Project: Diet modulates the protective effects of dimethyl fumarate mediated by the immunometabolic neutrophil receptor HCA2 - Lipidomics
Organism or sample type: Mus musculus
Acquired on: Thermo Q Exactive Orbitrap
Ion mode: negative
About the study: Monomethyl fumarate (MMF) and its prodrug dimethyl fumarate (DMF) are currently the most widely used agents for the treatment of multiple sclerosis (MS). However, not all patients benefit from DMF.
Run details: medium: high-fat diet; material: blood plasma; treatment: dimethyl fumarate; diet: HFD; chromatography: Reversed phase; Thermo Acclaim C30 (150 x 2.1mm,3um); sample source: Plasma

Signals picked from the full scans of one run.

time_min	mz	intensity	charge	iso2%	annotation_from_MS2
8.47	2428.671	1.1e6	-	-
8.47	2324.675	1.1e6	-	-
8.47	1518.121	9.5e5	1	49
8.53	714.554	1.2e6	1	-	C40H77NO9 [M-H]-
8.53	557.457	1.2e6	-	-
8.53	1689.100	1.1e6	-	-
8.53	745.504	1.1e6	1	47	C40H75O10P [M-H]-
8.59	876.577	3.7e7	1	16	PC 40:7, C48H82NO8P [M+HCOO]-
8.59	816.557	3.5e6	1	12
8.59	750.529	3.1e6	1	13	C38H76NO8P [M+HCOO]-
8.59	1682.136	2.3e6	1	56
8.59	1579.143	1.4e6	1	50
8.59	986.535	1.2e6	-	-
8.59	902.593	1.1e6	1	-	C50H84NO8P [M+HCOO]-
8.59	1750.118	8.5e5	1	54
8.65	796.514	6.6e6	1	15
8.65	944.564	1.9e6	1	18	C50H84NNaO12P-
8.70	782.639	3.5e7	1	12
8.70	722.617	8.7e6	1	11
8.70	836.582	4.0e6	1	-
8.70	753.542	3.3e6	1	-
8.70	850.621	2.6e6	1	-
8.70	1398.811	2.1e6	1	35
8.70	781.632	1.5e6	-	-
8.75	776.545	1.4e7	1	13
8.75	871.535	6.2e6	1	13	PI 37:4, C46H81O13P [M-H]-
8.75	822.530	6.1e6	1	14
8.75	773.582	3.6e6	1	14	SM 36:2;O2, C41H81N2O6P [M+HCOO]-
8.75	716.524	2.6e6	1	-
8.75	962.535	1.2e6	1	-
8.81	1558.103	1.6e6	1	-
8.81	1632.113	1.3e6	1	-
8.81	1564.200	1.2e6	1	41
8.81	713.561	1.1e6	-	-
8.87	826.562	7.0e8	1	14
8.87	1608.120	8.7e7	1	54
8.87	766.539	8.7e7	1	12
8.87	2390.674	2.3e7	1	43
8.87	762.508	8.5e6	1	12	PE 38:6, C43H74NO8P [M-H]-
8.87	894.548	7.8e6	1	19
8.87	840.575	7.6e6	1	16
8.87	1676.108	5.1e6	1	50
8.87	870.587	2.4e6	1	-
8.87	2457.657	2.1e6	1	96
8.87	816.532	1.4e6	-	-
8.87	1544.068	1.3e6	-	-
8.87	767.486	1.2e6	-	-	C42H73O10P [M-H]-
8.87	1623.138	1.2e6	1	-
8.93	740.547	3.4e7	1	-
8.93	1634.135	1.9e7	1	51
8.93	2417.693	4.2e6	1	-
8.93	772.514	2.7e6	1	9
8.93	739.541	2.6e6	-	-
8.99	852.576	1.9e8	1	15
8.99	792.556	1.6e7	1	15
8.99	1660.152	6.1e6	1	-
8.99	920.564	3.5e6	1	-	C48H84NNaO12P-
8.99	698.558	3.4e6	1	-	C40H76NO8-
8.99	788.524	2.2e6	1	-	PE 40:7, C45H76NO8P [M-H]-
8.99	866.591	1.8e6	-	-	C48H85NO10P-
9.05	1584.120	1.8e7	1	-
9.05	2367.686	5.3e6	1	-
9.05	849.613	3.6e6	1	12
9.05	2366.678	9.6e5	-	-
9.10	802.562	9.0e8	1	14
9.10	742.540	1.4e8	1	11
9.10	816.576	8.5e6	1	14	PC 34:2, C42H80NO8P [M+CH3COO]-
9.10	2341.671	3.8e6	1	-
9.10	846.587	2.6e6	1	26
9.10	743.488	2.2e6	1	-	C40H73O10P [M-H]-
9.10	1574.136	1.8e6	1	51
9.10	1559.910	9.3e5	-	-
9.13	1560.121	1.5e8	1	47
9.13	2317.672	2.8e7	1	105
9.13	870.548	7.9e6	1	12
9.13	1628.106	4.4e6	1	59
9.13	257.637	1.6e6	-	-
9.13	2385.660	1.6e6	1	-
9.13	749.582	1.5e6	1	-	SM 34:0;O2, C39H81N2O6P [M+HCOO]-
9.13	792.530	1.2e6	1	54
9.13	257.748	1.1e6	-	-
9.13	257.525	1.1e6	3	-
9.18	798.530	5.4e6	1	-
9.18	804.523	4.0e6	1	-
9.18	831.538	1.7e6	-	-
9.18	722.513	1.5e6	-	-
9.18	561.489	1.1e6	1	-
9.18	559.473	9.0e5	-	-
9.23	1586.135	2.4e7	1	50
9.23	2343.685	5.6e6	1	99
9.23	909.551	3.5e6	-	-
9.23	834.565	1.1e6	1	-
9.29	828.577	2.0e8	1	15
9.29	738.509	3.1e7	1	12	PE 36:4, C41H74NO8P [M-H]-
9.29	768.556	2.2e7	1	11	C43H80NO8P [M-H]-
9.29	878.592	6.2e6	-	-	PC 40:6, C48H84NO8P [M+HCOO]-
9.29	822.530	4.3e6	1	16
9.29	2370.706	3.9e6	1	35
9.29	1496.068	1.3e6	1	48
9.29	843.595	9.9e5	-	-
